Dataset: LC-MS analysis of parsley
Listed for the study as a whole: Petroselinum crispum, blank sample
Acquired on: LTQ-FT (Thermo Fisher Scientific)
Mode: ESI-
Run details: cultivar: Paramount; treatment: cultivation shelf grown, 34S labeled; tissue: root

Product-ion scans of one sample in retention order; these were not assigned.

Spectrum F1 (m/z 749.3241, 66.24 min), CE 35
mass_to_charge = { 238.147, 256.308, 263.957, 307.235, 324.925, 342.147, 359.319, 410.332, 436.342, 454.138, 455.490, 470.331, 472.260, 488.237, 489.323, 506.193, 507.254, 556.502, 558.493, 604.904, 619.362, 699.119, 703.427, 704.327, 705.474, 714.531, 730.268, 731.271 };
height = { 8, 5, 2, 3, 5, 3, 2, 2, 10, 39, 6, 11, 2, 95, 17, 100, 17, 2, 2, 2, 2, 2, 5, 10, 10, 5, 12, 4 };

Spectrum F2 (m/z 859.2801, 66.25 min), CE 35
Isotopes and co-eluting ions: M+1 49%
mass_to_charge = { 727.485, 728.293, 729.297 };
height = { 23, 100, 41 };

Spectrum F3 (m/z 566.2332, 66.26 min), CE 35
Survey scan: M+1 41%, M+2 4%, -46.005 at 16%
mass_to_charge = { 178.918, 210.149, 234.962, 254.134, 268.920, 269.933, 271.125, 272.192, 290.014, 298.348, 306.231, 308.201, 355.437, 366.236, 367.168, 405.410, 470.572, 486.420, 504.273, 514.537, 519.503, 520.351, 522.259, 534.329, 535.566, 546.113, 547.061, 548.415 };
height = { 7, 5, 5, 8, 7, 6, 6, 31, 14, 5, 14, 100, 6, 5, 8, 5, 10, 22, 11, 15, 6, 6, 61, 8, 9, 7, 5, 36 };

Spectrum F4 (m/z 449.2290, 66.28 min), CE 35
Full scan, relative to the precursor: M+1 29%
mass_to_charge = { 133.907, 148.066, 160.037, 162.189, 201.089, 201.993, 211.172, 228.075, 229.150, 245.192, 261.196, 270.171, 271.042, 272.343, 277.264, 280.328, 290.180, 304.297, 321.138, 345.390, 355.371, 371.252, 372.296, 373.341, 387.282, 405.351, 417.327, 431.169 };
height = { 29, 5, 57, 5, 9, 10, 8, 8, 5, 100, 9, 15, 5, 7, 9, 9, 7, 5, 36, 4, 11, 6, 26, 13, 14, 4, 7, 7 };

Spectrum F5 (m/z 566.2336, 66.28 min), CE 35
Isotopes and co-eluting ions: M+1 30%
mass_to_charge = { 178.967, 210.071, 233.142, 254.132, 269.282, 270.240, 271.185, 272.263, 306.095, 308.194, 324.124, 328.046, 340.392, 370.274, 393.285, 442.440, 449.976, 469.506, 470.396, 486.268, 505.204, 520.771, 522.339, 523.069, 530.432, 535.609, 548.261, 550.208 };
height = { 19, 5, 3, 21, 4, 6, 3, 28, 12, 100, 8, 3, 2, 6, 4, 7, 4, 14, 11, 14, 6, 7, 43, 3, 10, 5, 34, 3 };

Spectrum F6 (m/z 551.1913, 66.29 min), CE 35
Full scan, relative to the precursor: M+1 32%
mass_to_charge = { 164.991, 178.093, 179.164, 191.995, 193.097, 195.071, 201.850, 254.209, 289.870, 297.269, 341.137, 355.166, 409.258, 419.428, 434.367, 443.204, 451.304, 457.338, 459.383, 471.415, 491.521, 497.541, 503.243, 505.208, 507.194, 515.323, 532.524, 533.227 };
height = { 3, 2, 4, 2, 43, 7, 1, 2, 2, 3, 1, 4, 13, 2, 2, 2, 2, 2, 12, 3, 1, 2, 100, 2, 6, 4, 7, 34 };

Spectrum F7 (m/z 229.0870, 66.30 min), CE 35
mass_to_charge = { 173.986, 183.205, 211.146, 214.110 };
height = { 100, 2, 2, 4 };

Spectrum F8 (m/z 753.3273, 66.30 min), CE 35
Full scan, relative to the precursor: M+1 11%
mass_to_charge = { 256.183, 324.911, 362.215, 389.474, 423.206, 431.162, 437.232, 456.288, 474.819, 491.233, 492.313, 493.283, 508.207, 509.477, 510.248, 511.189, 580.466, 624.601, 657.272, 673.478, 676.204, 699.504, 707.013, 709.315, 717.225, 733.023, 735.169, 736.358 };
height = { 15, 15, 13, 11, 11, 12, 12, 11, 23, 35, 53, 100, 31, 60, 68, 90, 24, 13, 11, 22, 11, 15, 25, 86, 13, 21, 38, 13 };

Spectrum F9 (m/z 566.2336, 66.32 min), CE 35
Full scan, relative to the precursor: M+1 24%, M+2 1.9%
mass_to_charge = { 179.159, 186.943, 216.851, 235.003, 236.114, 242.298, 253.996, 262.235, 270.115, 272.296, 293.273, 306.021, 308.138, 324.058, 337.341, 385.124, 411.376, 442.298, 468.520, 469.535, 470.464, 479.547, 486.279, 504.279, 519.371, 520.159, 522.314, 548.443 };
height = { 8, 6, 6, 18, 13, 6, 15, 5, 7, 17, 8, 41, 100, 29, 5, 7, 7, 9, 16, 22, 16, 6, 60, 13, 7, 6, 95, 20 };

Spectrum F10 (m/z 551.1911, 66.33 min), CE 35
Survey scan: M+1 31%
mass_to_charge = { 164.842, 175.156, 179.042, 191.895, 192.988, 194.914, 323.075, 339.315, 340.746, 355.113, 371.368, 372.963, 409.108, 421.679, 427.147, 431.201, 455.160, 459.324, 461.408, 471.412, 489.484, 503.267, 506.024, 507.293, 512.998, 515.236, 533.165, 535.011 };
height = { 4, 2, 2, 2, 37, 5, 3, 1, 3, 6, 2, 2, 16, 2, 3, 3, 2, 12, 1, 2, 2, 100, 3, 6, 2, 4, 39, 2 };

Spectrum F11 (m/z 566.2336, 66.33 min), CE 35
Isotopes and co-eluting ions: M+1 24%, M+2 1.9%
mass_to_charge = { 219.271, 230.931, 254.160, 272.057, 273.011, 306.057, 306.969, 308.346, 309.097, 324.256, 381.246, 407.724, 413.323, 435.222, 443.417, 453.880, 469.378, 470.385, 481.093, 487.237, 505.281, 521.627, 523.377, 531.220, 545.937, 549.175, 549.834, 553.310 };
height = { 9, 6, 38, 8, 11, 7, 5, 36, 24, 6, 7, 6, 7, 6, 5, 6, 11, 9, 20, 23, 13, 8, 100, 20, 6, 28, 6, 12 };

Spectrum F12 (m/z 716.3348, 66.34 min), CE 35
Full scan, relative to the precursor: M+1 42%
mass_to_charge = { 201.164, 242.223, 254.184, 272.194, 273.099, 306.197, 308.175, 343.177, 391.203, 438.395, 442.395, 443.278, 469.410, 482.197, 520.175, 535.072, 587.132, 606.377, 620.766, 626.241, 629.779, 647.272, 672.486, 685.740, 686.399, 688.222, 694.065, 698.272 };
height = { 7, 6, 9, 66, 6, 7, 100, 7, 3, 7, 10, 95, 6, 4, 4, 3, 6, 2, 2, 3, 3, 5, 5, 8, 8, 2, 6, 31 };

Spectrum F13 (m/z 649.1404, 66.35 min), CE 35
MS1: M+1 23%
mass_to_charge = { 184.849, 297.286, 303.188, 319.062, 344.338, 371.935, 375.285, 449.051, 454.454, 466.348, 512.967, 528.950, 535.837, 542.403, 549.534, 557.170, 564.980, 569.580, 602.092, 605.277, 616.968, 621.066, 625.398, 627.408, 629.789, 631.280, 631.884, 634.133 };
height = { 3, 2, 6, 2, 2, 3, 2, 2, 6, 4, 14, 4, 4, 7, 2, 3, 2, 4, 3, 100, 4, 7, 2, 4, 4, 15, 3, 3 };

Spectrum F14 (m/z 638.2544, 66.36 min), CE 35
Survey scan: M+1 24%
mass_to_charge = { 315.321, 465.389, 466.189, 508.376, 526.457, 544.282, 562.285, 588.342, 594.409, 606.294, 620.310 };
height = { 1, 3, 1, 2, 6, 2, 27, 9, 3, 100, 4 };

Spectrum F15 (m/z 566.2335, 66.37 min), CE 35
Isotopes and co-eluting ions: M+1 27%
mass_to_charge = { 180.021, 251.018, 253.270, 254.096, 306.167, 307.166, 308.205, 384.387, 387.269, 394.341, 419.204, 444.749, 447.358, 459.363, 469.342, 470.314, 471.445, 481.164, 482.538, 483.209, 487.364, 495.330, 499.332, 505.745, 514.165, 521.358, 523.283, 549.056 };
height = { 8, 9, 7, 24, 43, 19, 87, 20, 11, 9, 22, 13, 10, 7, 8, 8, 37, 7, 8, 13, 11, 25, 9, 21, 17, 53, 100, 20 };

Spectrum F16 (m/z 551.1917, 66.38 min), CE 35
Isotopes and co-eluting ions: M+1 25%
mass_to_charge = { 165.051, 191.845, 193.039, 194.822, 271.092, 272.249, 294.053, 295.297, 297.084, 311.295, 321.326, 323.237, 365.389, 409.276, 419.278, 426.891, 442.861, 457.146, 459.396, 462.989, 489.022, 503.266, 505.307, 507.227, 515.335, 519.385, 532.341, 533.382 };
height = { 2, 2, 57, 5, 2, 3, 2, 2, 3, 3, 2, 4, 3, 10, 4, 4, 2, 5, 7, 2, 3, 100, 2, 14, 4, 2, 4, 38 };

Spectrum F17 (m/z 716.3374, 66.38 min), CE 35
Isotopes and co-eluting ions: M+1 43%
mass_to_charge = { 254.103, 255.051, 272.296, 290.004, 306.048, 306.994, 308.231, 424.445, 432.208, 438.431, 443.337, 447.362, 448.209, 492.343, 539.339, 570.321, 584.269, 587.369, 589.533, 619.285, 621.579, 642.507, 655.515, 672.440, 679.901, 686.234, 697.804, 698.434 };
height = { 28, 2, 32, 12, 5, 4, 100, 2, 3, 4, 72, 2, 2, 3, 4, 4, 2, 2, 6, 3, 1, 6, 3, 3, 2, 13, 5, 11 };

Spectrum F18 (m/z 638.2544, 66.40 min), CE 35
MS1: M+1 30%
mass_to_charge = { 465.351, 508.461, 526.405, 544.369, 562.367, 588.383, 594.343, 606.234, 620.292 };
height = { 2, 2, 5, 1, 31, 8, 3, 100, 4 };

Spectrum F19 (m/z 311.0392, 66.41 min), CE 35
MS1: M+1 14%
mass_to_charge = { 229.101 };
height = { 100 };

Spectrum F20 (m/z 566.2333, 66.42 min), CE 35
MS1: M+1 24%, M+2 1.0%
mass_to_charge = { 242.961, 253.011, 254.064, 271.968, 272.939, 290.232, 294.084, 306.196, 307.107, 308.216, 309.138, 323.757, 358.849, 380.959, 445.140, 469.381, 470.365, 471.307, 478.765, 481.331, 482.922, 487.331, 509.016, 521.644, 523.380, 524.366, 549.412, 557.414 };
height = { 8, 10, 18, 38, 11, 8, 11, 16, 23, 55, 34, 14, 19, 9, 8, 19, 11, 10, 9, 8, 8, 38, 8, 18, 100, 11, 43, 15 };

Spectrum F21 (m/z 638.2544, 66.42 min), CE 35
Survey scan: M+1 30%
mass_to_charge = { 341.121, 367.334, 461.415, 465.500, 466.345, 505.330, 526.406, 527.355, 541.308, 562.378, 563.414, 588.219, 589.434, 594.437, 595.449, 606.242, 607.277, 621.311 };
height = { 3, 3, 2, 1, 1, 2, 1, 5, 1, 10, 26, 2, 8, 1, 3, 26, 100, 5 };

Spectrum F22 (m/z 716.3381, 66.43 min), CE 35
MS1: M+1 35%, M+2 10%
mass_to_charge = { 210.261, 254.094, 272.166, 290.007, 306.215, 308.117, 347.217, 430.313, 442.174, 443.380, 446.280, 456.310, 489.720, 551.903, 601.409, 618.747, 620.259, 629.103, 636.604, 653.827, 662.593, 663.704, 680.474, 685.040, 686.399, 697.289, 698.268, 699.329 };
height = { 3, 36, 100, 20, 6, 88, 3, 3, 2, 53, 5, 2, 2, 6, 2, 3, 7, 2, 2, 4, 4, 2, 4, 2, 7, 8, 32, 8 };

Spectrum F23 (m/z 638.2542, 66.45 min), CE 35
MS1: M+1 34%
mass_to_charge = { 465.270, 482.489, 508.228, 526.424, 544.361, 562.302, 588.317, 594.368, 606.221, 620.353 };
height = { 3, 1, 2, 6, 2, 29, 9, 3, 100, 4 };

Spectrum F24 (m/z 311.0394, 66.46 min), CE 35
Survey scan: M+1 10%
mass_to_charge = { 229.081, 267.066 };
height = { 100, 1 };

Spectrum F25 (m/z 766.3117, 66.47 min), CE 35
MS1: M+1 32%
mass_to_charge = { 242.100, 272.137, 290.077, 359.104, 390.123, 395.308, 452.196, 470.337, 476.129, 488.217, 490.265, 506.206, 508.278, 524.255, 576.369, 621.240, 686.544, 703.560, 704.378, 705.154, 717.980, 719.966, 722.346, 730.074, 747.695, 748.528, 751.451, 761.976 };
height = { 3, 4, 2, 4, 1, 2, 2, 10, 3, 4, 2, 31, 4, 100, 2, 1, 2, 2, 2, 2, 2, 3, 25, 2, 2, 3, 1, 2 };

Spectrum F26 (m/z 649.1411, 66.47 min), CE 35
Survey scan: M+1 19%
mass_to_charge = { 286.152, 295.147, 307.203, 316.306, 327.344, 339.128, 389.216, 443.990, 473.412, 478.106, 489.339, 499.125, 517.891, 519.143, 535.403, 541.428, 553.273, 561.110, 587.150, 589.199, 595.097, 603.596, 605.193, 615.846, 623.077, 626.730, 631.165, 634.327 };
height = { 7, 4, 5, 6, 5, 3, 8, 2, 4, 3, 7, 3, 7, 5, 5, 6, 6, 4, 6, 4, 2, 7, 100, 12, 4, 9, 9, 6 };

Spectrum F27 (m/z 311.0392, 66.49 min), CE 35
mass_to_charge = { 229.090, 293.105 };
height = { 100, 2 };

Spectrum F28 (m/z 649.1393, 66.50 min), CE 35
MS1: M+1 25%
mass_to_charge = { 249.265, 281.044, 371.414, 395.358, 399.271, 411.497, 448.885, 461.248, 469.277, 475.298, 487.367, 492.692, 506.591, 519.258, 564.851, 567.445, 570.122, 583.565, 589.292, 591.033, 598.940, 603.157, 605.304, 613.812, 626.462, 627.463, 628.546, 631.245 };
height = { 4, 3, 5, 7, 7, 4, 3, 5, 2, 3, 8, 10, 2, 3, 3, 3, 3, 8, 2, 2, 4, 20, 100, 2, 4, 10, 3, 11 };

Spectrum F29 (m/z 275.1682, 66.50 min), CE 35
mass_to_charge = { 257.142, 259.274 };
height = { 100, 4 };

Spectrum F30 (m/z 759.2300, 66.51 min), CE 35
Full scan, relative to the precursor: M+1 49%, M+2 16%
mass_to_charge = { 357.252, 387.208, 398.227, 412.740, 421.299, 485.332, 486.395, 499.298, 514.617, 535.552, 543.398, 548.755, 565.130, 626.155, 657.905, 662.654, 685.891, 695.301, 696.921, 703.117, 711.507, 713.633, 714.524, 715.538, 727.537, 729.032, 741.302, 745.500 };
height = { 8, 100, 6, 8, 5, 6, 5, 8, 11, 7, 6, 8, 20, 4, 7, 4, 13, 4, 4, 5, 7, 6, 5, 8, 11, 14, 7, 10 };

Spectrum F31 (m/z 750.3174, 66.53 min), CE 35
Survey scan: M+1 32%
mass_to_charge = { 238.202, 256.157, 307.174, 325.176, 344.352, 361.335, 391.373, 410.098, 428.310, 436.323, 446.291, 454.279, 472.245, 490.286, 508.241, 516.273, 610.300, 621.196, 654.607, 670.119, 688.311, 696.448, 703.650, 704.668, 706.432, 714.402, 727.804, 732.242 };
height = { 4, 13, 2, 8, 4, 2, 2, 2, 2, 6, 5, 21, 21, 60, 100, 3, 3, 2, 2, 2, 3, 2, 2, 2, 24, 3, 3, 17 };

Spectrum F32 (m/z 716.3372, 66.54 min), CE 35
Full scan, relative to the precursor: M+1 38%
mass_to_charge = { 210.135, 254.111, 272.199, 273.230, 285.908, 290.161, 306.076, 308.205, 309.152, 311.254, 356.285, 407.114, 443.310, 444.442, 450.437, 531.470, 546.007, 552.438, 587.175, 624.828, 625.660, 654.072, 670.966, 673.291, 686.648, 687.358, 698.086, 699.252 };
height = { 9, 34, 77, 15, 6, 31, 9, 100, 15, 8, 5, 7, 49, 56, 5, 7, 4, 6, 15, 6, 8, 6, 6, 9, 8, 12, 11, 34 };

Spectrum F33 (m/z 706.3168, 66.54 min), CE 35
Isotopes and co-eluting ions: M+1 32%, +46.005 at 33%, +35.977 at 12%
mass_to_charge = { 197.179, 215.154, 251.068, 272.126, 280.318, 285.177, 305.081, 322.244, 326.103, 328.117, 344.144, 361.269, 380.135, 421.110, 446.200, 568.399, 577.492, 619.390, 620.441, 624.803, 660.343, 661.199, 662.386, 674.352, 684.764, 687.597, 688.328, 691.456 };
height = { 2, 4, 2, 2, 1, 1, 2, 2, 12, 2, 100, 11, 3, 2, 2, 3, 3, 7, 9, 2, 14, 5, 19, 2, 2, 4, 8, 3 };

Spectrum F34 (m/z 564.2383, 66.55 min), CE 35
mass_to_charge = { 226.180, 269.113, 270.093, 306.099, 312.096, 348.350, 349.241, 391.333, 392.343, 395.262, 402.319, 414.014, 431.106, 432.135, 435.421, 437.289, 444.318, 462.394, 468.564, 469.463, 481.977, 484.316, 510.327, 527.247, 528.149, 542.319, 545.584, 546.351 };
height = { 3, 91, 100, 8, 3, 4, 3, 7, 4, 3, 5, 5, 4, 22, 3, 4, 7, 3, 9, 6, 5, 7, 9, 7, 6, 9, 5, 17 };

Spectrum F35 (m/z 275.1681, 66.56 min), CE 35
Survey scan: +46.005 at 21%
mass_to_charge = { 257.157, 259.244 };
height = { 100, 2 };

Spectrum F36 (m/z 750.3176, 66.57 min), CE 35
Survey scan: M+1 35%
mass_to_charge = { 238.101, 256.159, 264.186, 307.169, 325.110, 343.209, 344.130, 361.065, 392.248, 436.214, 446.000, 454.308, 472.217, 490.211, 508.306, 597.003, 610.452, 620.963, 654.313, 661.664, 670.465, 688.397, 703.738, 704.832, 706.351, 714.685, 731.702, 732.404 };
height = { 4, 26, 3, 4, 4, 2, 5, 4, 2, 9, 3, 23, 20, 89, 100, 3, 2, 2, 3, 4, 3, 6, 8, 7, 36, 2, 4, 9 };

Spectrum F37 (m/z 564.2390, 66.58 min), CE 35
mass_to_charge = { 179.223, 216.832, 269.043, 270.150, 271.164, 287.849, 304.066, 342.262, 392.390, 402.375, 413.357, 431.245, 432.307, 440.427, 443.080, 451.377, 469.422, 477.313, 484.452, 502.238, 508.400, 517.675, 519.206, 520.396, 528.313, 536.282, 546.140, 547.269 };
height = { 2, 3, 100, 84, 6, 2, 6, 2, 2, 2, 3, 4, 38, 3, 2, 3, 11, 3, 6, 2, 2, 2, 4, 9, 12, 3, 8, 4 };

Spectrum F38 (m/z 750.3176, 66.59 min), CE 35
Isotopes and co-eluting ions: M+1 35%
mass_to_charge = { 239.257, 256.068, 308.239, 325.162, 327.392, 447.390, 454.269, 455.111, 472.203, 473.158, 490.427, 491.341, 493.182, 508.160, 509.269, 539.538, 573.923, 592.467, 644.801, 663.056, 689.475, 690.340, 697.576, 704.655, 705.518, 707.221, 715.612, 733.136 };
height = { 11, 31, 7, 12, 10, 23, 34, 14, 13, 24, 99, 94, 13, 97, 100, 10, 7, 8, 7, 8, 19, 7, 13, 35, 12, 66, 6, 26 };

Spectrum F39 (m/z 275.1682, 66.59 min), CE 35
mass_to_charge = { 257.126, 259.128 };
height = { 100, 3 };

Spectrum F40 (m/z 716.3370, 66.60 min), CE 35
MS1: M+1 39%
mass_to_charge = { 209.933, 245.038, 254.061, 272.073, 273.014, 290.243, 306.012, 307.293, 308.232, 309.100, 361.387, 438.361, 443.352, 444.377, 531.371, 545.293, 553.507, 559.216, 587.342, 649.268, 663.242, 671.180, 673.476, 686.461, 687.343, 695.185, 698.898, 699.594 };
height = { 10, 5, 36, 80, 32, 13, 4, 5, 100, 29, 6, 9, 64, 65, 7, 5, 5, 6, 10, 9, 4, 16, 7, 4, 14, 6, 39, 13 };

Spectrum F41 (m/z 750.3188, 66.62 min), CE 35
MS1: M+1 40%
mass_to_charge = { 238.112, 256.139, 307.244, 361.181, 391.979, 395.377, 418.139, 420.251, 436.495, 446.367, 454.300, 461.100, 472.129, 490.210, 508.253, 531.821, 551.090, 584.024, 610.321, 670.475, 688.450, 703.829, 704.792, 706.328, 714.546, 717.695, 732.455, 734.529 };
height = { 8, 16, 2, 3, 1, 2, 2, 2, 7, 3, 14, 2, 22, 58, 100, 2, 2, 1, 2, 3, 3, 12, 2, 20, 1, 1, 16, 2 };

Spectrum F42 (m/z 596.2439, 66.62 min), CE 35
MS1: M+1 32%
mass_to_charge = { 179.113, 210.041, 254.047, 272.185, 293.290, 293.913, 308.068, 323.103, 374.410, 415.057, 462.474, 467.308, 505.810, 514.205, 533.236, 546.081, 546.743, 550.430, 552.615, 564.435, 566.427, 567.888, 569.282, 575.460, 576.515, 577.364, 578.190, 581.281 };
height = { 11, 8, 56, 86, 4, 3, 23, 100, 6, 4, 3, 28, 6, 5, 4, 5, 3, 10, 10, 11, 8, 5, 3, 11, 10, 5, 39, 4 };

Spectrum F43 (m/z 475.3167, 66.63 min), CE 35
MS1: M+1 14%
mass_to_charge = { 187.128, 221.910, 236.900, 248.989, 262.269, 289.011, 331.311, 359.444, 369.437, 393.036, 412.077, 412.825, 415.220, 417.235, 418.195, 428.272, 429.252, 430.885, 438.364, 440.311, 445.136, 447.453, 457.153, 457.821, 458.498, 459.485, 460.272 };
height = { 5, 17, 24, 13, 15, 4, 6, 8, 23, 4, 5, 5, 6, 9, 18, 18, 100, 80, 4, 8, 16, 18, 58, 75, 7, 25, 15 };

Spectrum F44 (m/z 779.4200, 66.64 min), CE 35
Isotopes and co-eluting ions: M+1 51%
mass_to_charge = { 471.515, 585.499, 587.408, 629.433, 761.463 };
height = { 5, 100, 1, 61, 2 };

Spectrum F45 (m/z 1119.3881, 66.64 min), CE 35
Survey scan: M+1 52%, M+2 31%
mass_to_charge = { 426.667, 615.146, 623.122, 725.406, 727.496, 747.320, 781.090, 785.057, 787.633, 801.033, 824.938, 875.429, 879.126, 905.431, 918.949, 923.337, 929.543, 956.553, 959.250, 965.797, 977.197, 981.698, 1053.410, 1071.319, 1083.416, 1097.872, 1101.347, 1110.940 };
height = { 1, 8, 1, 2, 14, 4, 6, 3, 3, 4, 1, 8, 1, 4, 2, 100, 2, 4, 7, 5, 10, 5, 1, 17, 5, 3, 27, 2 };

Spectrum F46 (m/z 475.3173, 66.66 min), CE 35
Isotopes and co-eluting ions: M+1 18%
mass_to_charge = { 201.223, 205.051, 230.256, 231.256, 259.127, 269.229, 339.330, 350.970, 369.429, 372.738, 379.208, 385.227, 386.298, 388.202, 399.679, 407.194, 411.488, 412.204, 415.186, 416.791, 429.315, 430.981, 438.217, 442.321, 447.433, 457.395, 458.254, 460.347 };
height = { 4, 6, 7, 4, 7, 22, 8, 4, 22, 7, 15, 7, 7, 11, 4, 10, 7, 19, 4, 13, 58, 26, 19, 7, 7, 100, 12, 5 };

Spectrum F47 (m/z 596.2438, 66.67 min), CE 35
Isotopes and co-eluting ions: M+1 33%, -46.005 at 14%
mass_to_charge = { 179.067, 210.029, 254.126, 269.188, 272.198, 280.080, 299.872, 308.229, 310.086, 323.251, 337.108, 415.413, 467.533, 498.176, 500.231, 501.326, 505.196, 506.207, 532.404, 534.380, 541.666, 546.400, 549.517, 551.520, 552.555, 559.439, 564.284, 578.066 };
height = { 6, 4, 67, 5, 99, 5, 5, 4, 4, 100, 4, 9, 11, 3, 4, 4, 9, 5, 4, 4, 5, 8, 7, 10, 15, 12, 20, 43 };

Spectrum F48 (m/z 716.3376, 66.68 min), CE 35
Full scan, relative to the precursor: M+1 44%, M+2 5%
mass_to_charge = { 254.193, 272.205, 273.142, 279.714, 290.145, 308.185, 309.112, 343.137, 387.222, 443.435, 444.418, 447.164, 450.481, 457.531, 509.395, 551.365, 552.419, 603.337, 637.581, 655.097, 663.150, 670.736, 671.513, 673.281, 687.383, 695.314, 698.045, 699.308 };
height = { 38, 100, 16, 8, 20, 86, 22, 10, 5, 59, 39, 4, 6, 5, 5, 8, 11, 5, 4, 8, 4, 11, 5, 15, 40, 6, 8, 78 };

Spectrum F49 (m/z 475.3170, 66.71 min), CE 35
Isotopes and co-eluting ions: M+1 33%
mass_to_charge = { 146.961, 246.122, 255.097, 260.204, 295.231, 311.011, 318.060, 327.294, 338.072, 345.249, 351.338, 359.737, 369.329, 379.011, 381.198, 387.072, 401.154, 406.946, 412.151, 415.115, 419.407, 429.195, 430.032, 431.284, 432.755, 447.200, 457.165, 457.914 };
height = { 8, 5, 6, 5, 11, 12, 5, 24, 7, 5, 13, 8, 14, 23, 5, 17, 11, 14, 10, 7, 10, 63, 17, 100, 6, 5, 79, 49 };

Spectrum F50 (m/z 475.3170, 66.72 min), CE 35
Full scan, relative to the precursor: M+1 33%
mass_to_charge = { 165.010, 185.918, 201.229, 237.241, 243.191, 267.086, 272.250, 275.043, 327.267, 347.134, 360.226, 388.091, 396.484, 406.150, 416.225, 429.099, 429.854, 430.678, 434.449, 457.850, 472.297 };
height = { 7, 7, 7, 14, 4, 6, 26, 9, 6, 13, 22, 9, 15, 8, 32, 12, 45, 30, 13, 100, 16 };

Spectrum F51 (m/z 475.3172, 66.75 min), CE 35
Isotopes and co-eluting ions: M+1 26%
mass_to_charge = { 202.972, 238.154, 240.128, 282.242, 313.211, 322.142, 343.919, 345.828, 358.135, 388.381, 395.262, 407.840, 419.130, 422.512, 430.227, 432.044, 433.180, 437.957, 440.071, 448.397, 449.339, 452.984, 457.796, 459.404, 461.317 };
height = { 1, 11, 3, 6, 13, 3, 17, 6, 4, 14, 11, 2, 6, 2, 8, 3, 18, 6, 29, 8, 11, 2, 100, 13, 10 };
